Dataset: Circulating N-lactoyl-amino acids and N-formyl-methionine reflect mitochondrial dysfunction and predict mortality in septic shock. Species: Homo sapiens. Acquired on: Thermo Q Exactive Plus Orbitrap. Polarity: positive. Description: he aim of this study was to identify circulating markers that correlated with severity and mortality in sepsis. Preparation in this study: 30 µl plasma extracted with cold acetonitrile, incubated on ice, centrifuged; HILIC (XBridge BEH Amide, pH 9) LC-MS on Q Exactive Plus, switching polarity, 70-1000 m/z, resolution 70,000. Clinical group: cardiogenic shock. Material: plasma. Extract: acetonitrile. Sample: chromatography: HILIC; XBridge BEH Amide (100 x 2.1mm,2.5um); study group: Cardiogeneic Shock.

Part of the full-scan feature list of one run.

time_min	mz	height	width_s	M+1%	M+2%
4.32	618.385	5.3e5	7	36	-
4.32	190.155	5.2e5	6	-	-
4.32	192.102	4.7e5	6	-	-
4.32	277.105	4.3e5	5	-	-
4.32	337.114	4.1e5	7	-	-
4.32	533.110	3.0e5	5	-	-
4.32	209.056	2.2e5	6	-	-
4.32	223.108	1.5e5	6	-	-
4.32	371.032	1.3e5	7	-	-
4.32	240.084	1.3e5	5	-	-
4.32	255.123	1.3e5	6	-	-
4.32	511.128	1.3e5	5	-	-
4.32	155.045	9.9e4	5	-	-
4.32	127.050	9.6e4	6	-	-
4.32	555.092	9.5e4	5	-	-
4.32	184.133	8.7e4	7	-	-
4.32	268.056	7.2e4	10	-	-
4.32	413.079	6.1e4	5	-	-
4.32	123.084	5.9e4	19	-	-
4.32	288.180	5.8e4	17	-	-
4.32	260.149	5.7e4	5	-	-
4.32	200.092	5.7e4	11	-	-
4.32	355.263	5.3e4	7	-	-
4.34	114.066	1.4e6	18	-	-
4.34	263.139	1.2e6	5	14	-
4.34	199.001	9.0e5	29	-	-
4.34	253.128	4.9e5	5	-	-
4.34	270.155	4.4e5	5	-	-
4.34	473.064	3.6e5	6	-	-
4.34	194.118	3.4e5	76	-	-
4.34	200.997	3.4e5	29	-	-
4.34	168.077	2.1e5	7	-	-
4.34	157.975	2.1e5	22	-	-
4.34	606.348	1.7e5	8	41	-
4.34	305.014	1.1e5	5	-	-
4.34	147.047	7.9e4	5	-	-
4.34	481.258	7.9e4	6	-	-
4.34	231.170	7.6e4	11	-	-
4.34	203.116	7.5e4	6	-	-
4.34	767.348	6.7e4	12	-	-
4.34	227.103	6.3e4	6	-	-
4.34	162.021	5.9e4	8	-	-
4.34	135.081	5.3e4	13	-	-
4.34	205.082	5.3e4	5	-	-
4.36	215.064	7.1e5	6	-	-
4.36	258.074	3.3e5	4	-	-
4.36	266.046	3.2e5	5	-	-
4.36	314.123	2.8e5	5	-	-
4.36	181.073	2.1e5	5	-	-
4.36	546.254	1.7e5	5	-	-
4.36	190.107	1.6e5	12	-	-
4.36	682.379	1.5e5	6	-	-
4.36	212.089	1.3e5	5	-	-
4.36	495.046	1.2e5	7	-	-
4.36	193.082	1.0e5	5	-	-
4.36	231.038	9.8e4	6	-	-
4.36	98.071	9.2e4	20	-	-
4.36	551.210	8.3e4	5	-	-
4.36	103.050	5.7e4	24	-	-
4.36	347.095	5.4e4	6	-	-
4.36	386.124	5.3e4	24	-	-
4.38	184.097	8.0e5	6	9	-
4.38	209.102	6.6e5	5	-	-
4.38	159.113	3.3e5	7	-	-
4.38	231.084	3.0e5	4	-	-
4.38	637.356	2.6e5	6	53	17
4.38	632.400	2.6e5	7	37	-
4.38	413.018	1.8e5	8	-	-
4.38	615.374	1.7e5	7	-	-
4.38	403.320	1.6e5	7	-	-
4.38	385.310	1.2e5	6	-	-
4.38	659.337	1.2e5	6	-	-
4.38	422.111	1.1e5	5	-	-
4.38	253.101	8.6e4	7	-	-
4.38	159.970	8.0e4	22	-	-
4.38	293.136	6.4e4	5	-	-
4.40	268.090	7.9e5	6	10	-
4.40	165.014	7.4e5	7	-	-
4.40	243.134	5.1e5	6	10	-
4.40	134.118	3.2e5	11	-	-
4.40	380.095	2.2e5	5	-	-
4.40	284.064	2.2e5	6	-	-
4.40	86.093	1.9e5	7	-	-
4.40	304.162	1.9e5	7	-	-
4.40	616.370	1.8e5	7	41	-
4.40	279.134	1.2e5	6	-	-
4.40	350.078	8.0e4	6	-	-
4.40	249.110	6.9e4	6	-	-
4.40	234.087	6.5e4	14	-	-
4.40	772.447	6.2e4	5	-	-
4.40	201.124	5.5e4	5	-	-
4.42	221.092	6.7e5	6	-	-
4.42	274.165	3.5e5	6	-	-
4.42	182.082	3.2e5	6	-	-
4.42	243.074	2.6e5	6	-	-
4.42	769.365	1.9e5	6	44	-
4.42	164.071	1.8e5	7	-	-
4.42	140.038	1.7e5	6	-	-
4.42	228.994	1.6e5	11	-	-
4.42	746.468	1.6e5	6	36	-
4.42	322.176	1.3e5	8	-	-
4.42	400.269	1.3e5	8	-	-
4.42	344.158	1.0e5	7	-	-
4.42	237.087	1.0e5	7	-	-
4.42	489.208	9.9e4	5	-	-
4.42	317.150	9.2e4	6	-	-
4.42	277.089	7.9e4	5	-	-
4.42	479.243	7.4e4	5	-	-
4.42	453.201	6.3e4	7	-	-
4.42	483.260	6.1e4	6	-	-
4.42	318.090	5.3e4	5	-	-
4.44	221.045	1.3e6	6	5	-
4.44	176.066	1.0e6	6	6	-
4.44	205.155	1.0e6	6	7	-
4.44	337.176	1.0e6	6	15	-
4.44	199.064	9.0e5	5	-	-
4.44	158.081	6.7e5	5	-	-
4.44	348.238	5.5e5	6	16	-
4.44	159.149	3.9e5	8	-	-
4.44	319.165	2.8e5	5	-	-
4.44	171.113	2.5e5	5	-	-
4.44	140.070	2.0e5	7	-	-
4.44	248.043	1.9e5	7	-	-
4.44	215.103	1.9e5	8	-	-
4.44	275.124	1.8e5	6	-	-
4.44	176.139	1.7e5	6	-	-
4.44	176.092	1.7e5	5	-	-
4.44	261.145	1.6e5	5	-	-
4.44	297.106	1.5e5	6	-	-
4.44	98.060	1.4e5	7	-	-
4.44	237.019	1.3e5	5	-	-
4.44	215.053	1.2e5	8	-	-
4.44	146.980	1.1e5	31	-	-
4.44	341.098	9.8e4	5	-	-
4.44	115.076	9.7e4	6	-	-
4.44	99.067	9.5e4	56	-	-
4.44	604.333	9.4e4	10	-	-
4.44	231.134	9.1e4	7	-	-
4.44	197.079	8.3e4	7	-	-
4.44	270.108	7.5e4	5	-	-
4.44	673.308	6.7e4	10	-	-
4.44	250.038	6.7e4	10	-	-
4.44	200.005	6.3e4	23	-	-
4.44	382.071	5.4e4	6	-	-
4.44	142.123	5.4e4	19	-	-
4.44	141.066	5.3e4	17	-	-
4.44	136.062	5.3e4	24	-	-
4.46	148.097	1.4e6	4	8	-
4.46	152.069	3.9e5	8	-	-
4.46	353.192	2.4e5	7	-	-
4.46	174.050	2.3e5	5	-	-
4.46	122.064	2.0e5	12	-	-
4.46	144.982	2.0e5	41	-	-
4.46	131.084	1.8e5	6	-	-
4.46	156.066	1.6e5	6	-	-
4.46	475.247	1.2e5	5	-	-
4.46	174.076	8.0e4	7	-	-
4.46	294.090	7.5e4	7	-	-
4.46	180.063	7.3e4	7	-	-
4.46	203.081	6.9e4	8	-	-
4.46	107.967	6.5e4	14	-	-
4.48	86.060	7.1e5	5	-	-
4.48	162.113	5.0e5	7	-	-
4.48	206.040	4.5e5	5	-	-
4.48	186.113	4.5e5	6	-	-
4.48	585.271	3.0e5	8	42	-
4.48	194.079	2.7e5	7	-	-
4.48	324.080	1.7e5	6	-	-
4.48	157.072	1.7e5	5	-	-
4.48	179.054	1.6e5	5	-	-
4.48	260.111	8.3e4	6	-	-
4.48	351.176	7.2e4	5	-	-
4.48	195.027	6.2e4	8	-	-
4.48	242.113	6.2e4	6	-	-
4.50	204.087	1.1e6	10	6	-
4.50	492.143	8.2e5	8	24	-
4.50	162.076	6.2e5	6	-	-
4.50	129.102	6.0e5	6	-	-
4.50	138.055	2.7e5	10	-	-
4.50	192.123	2.7e5	8	-	-
4.50	592.369	2.5e5	6	-	-
4.50	132.065	1.7e5	6	-	-
4.50	277.085	1.7e5	5	-	-
4.50	538.149	1.5e5	7	-	-
4.50	74.071	9.9e4	6	-	-
4.50	213.064	8.0e4	6	-	-
4.50	73.076	7.6e4	11	-	-
4.50	151.084	7.0e4	7	-	-
4.52	230.139	7.0e5	6	-	-
4.52	184.058	6.8e5	6	-	-
4.52	187.058	5.7e5	5	-	-
4.52	102.055	5.7e5	5	-	-
4.52	87.063	4.9e5	5	-	-
4.52	186.076	4.1e5	8	8	-
4.52	121.040	2.9e5	6	-	-
4.52	104.992	2.7e5	23	-	-
4.52	277.176	2.7e5	5	-	-
4.52	465.169	2.2e5	5	-	-
4.52	75.055	2.2e5	26	-	-
4.52	192.102	2.0e5	7	-	-
